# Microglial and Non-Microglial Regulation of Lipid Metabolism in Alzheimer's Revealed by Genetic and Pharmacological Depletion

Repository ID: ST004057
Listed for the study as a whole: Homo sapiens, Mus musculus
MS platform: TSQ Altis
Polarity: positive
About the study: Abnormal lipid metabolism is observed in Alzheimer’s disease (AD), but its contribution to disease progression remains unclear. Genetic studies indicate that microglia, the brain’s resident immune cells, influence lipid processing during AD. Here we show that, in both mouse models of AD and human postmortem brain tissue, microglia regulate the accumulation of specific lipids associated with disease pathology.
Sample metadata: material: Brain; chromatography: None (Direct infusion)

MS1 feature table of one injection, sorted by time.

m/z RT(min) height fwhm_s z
934.0 0.04 1.4e5 3 -
926.7 0.05 1.8e5 3 1
541.0 0.07 2.7e5 9 -
640.7 0.07 2.4e5 5 -
635.9 0.07 2.3e5 6 -
615.8 0.08 2.7e5 6 -
961.1 0.08 2.2e5 2 -
634.0 0.09 2.2e5 9 -
586.7 0.09 2.2e5 10 -
878.9 0.09 1.6e5 3 -
535.4 0.10 2.6e5 12 -
929.2 0.10 2.3e5 4 -
981.7 0.10 1.3e5 7 -
590.9 0.11 2.7e5 5 -
715.0 0.11 2.2e5 5 -
877.4 0.13 2.6e5 23 -
517.7 0.13 2.6e5 4 -
569.8 0.13 2.0e5 5 -
593.9 0.13 2.0e5 2 -
673.1 0.13 1.9e5 4 -
988.9 0.13 1.4e5 7 -
875.9 0.13 1.2e5 5 -
948.3 0.13 2.2e5 5 -
629.0 0.13 1.9e5 4 -
979.2 0.13 1.7e5 2 -
995.8 0.13 9.5e4 6 -
637.9 0.14 2.8e5 7 -
649.7 0.14 2.6e5 5 -
727.1 0.14 2.0e5 3 -
986.2 0.14 1.6e5 4 -
925.0 0.14 8.0e4 5 -
612.0 0.16 2.4e5 5 -
610.9 0.17 2.7e5 6 -
568.7 0.17 2.3e5 3 -
974.8 0.17 1.6e5 5 -
667.8 0.17 1.6e5 6 -
951.6 0.17 1.4e5 7 -
984.9 0.17 1.3e5 5 -
863.8 0.17 1.2e5 5 -
606.9 0.18 2.8e5 5 -
641.7 0.18 2.7e5 9 -
913.8 0.18 2.6e5 3 -
596.1 0.18 2.5e5 8 -
898.1 0.18 2.3e5 6 -
558.1 0.18 2.4e5 5 -
539.8 0.18 1.9e5 8 -
912.8 0.18 1.5e5 5 -
597.6 0.19 2.6e5 11 -
634.8 0.19 2.5e5 7 -
879.8 0.19 2.2e5 7 -
936.8 0.19 1.9e5 4 -
934.2 0.20 2.0e5 4 -
896.0 0.20 1.8e5 6 -
996.3 0.20 1.6e5 15 -
658.8 0.22 2.6e5 8 -
612.5 0.22 2.6e5 9 -
608.2 0.22 2.5e5 18 -
518.2 0.23 2.6e5 43 -
585.7 0.23 2.4e5 12 -
973.0 0.23 1.2e5 4 -
960.9 0.23 1.0e5 7 -
708.8 0.23 2.6e5 5 -
944.7 0.23 2.3e5 4 -
891.0 0.23 9.4e4 4 -
521.1 0.24 2.8e5 24 -
959.1 0.24 1.5e5 6 -
611.7 0.25 2.5e5 2 -
577.8 0.25 2.4e5 8 -
581.6 0.25 2.0e5 6 -
541.8 0.25 2.0e5 6 -
990.5 0.25 1.9e5 16 -
883.1 0.25 1.6e5 4 -
967.1 0.25 1.3e5 8 -
660.1 0.26 2.3e5 3 -
668.0 0.26 1.9e5 4 -
887.8 0.26 1.7e5 3 -
974.0 0.26 1.6e5 12 -
902.8 0.26 1.6e5 5 -
923.3 0.26 1.5e5 16 -
650.8 0.26 1.3e5 4 -
619.7 0.27 2.6e5 14 -
638.3 0.27 2.2e5 8 -
987.1 0.27 1.3e5 6 -
976.9 0.27 1.3e5 3 -
624.8 0.28 2.6e5 17 -
569.6 0.28 2.5e5 14 -
637.8 0.28 1.9e5 6 -
909.7 0.28 1.3e5 4 -
971.0 0.28 7.2e4 6 -
626.5 0.28 2.5e5 9 -
591.4 0.28 2.2e5 7 -
518.5 0.28 1.8e5 7 -
958.0 0.28 1.4e5 4 -
642.2 0.29 2.5e5 4 -
713.0 0.29 2.3e5 7 -
952.9 0.29 1.9e5 5 -
925.1 0.29 1.8e5 4 1
608.8 0.30 1.9e5 8 -
922.8 0.30 1.4e5 8 -
932.5 0.31 2.5e5 12 -
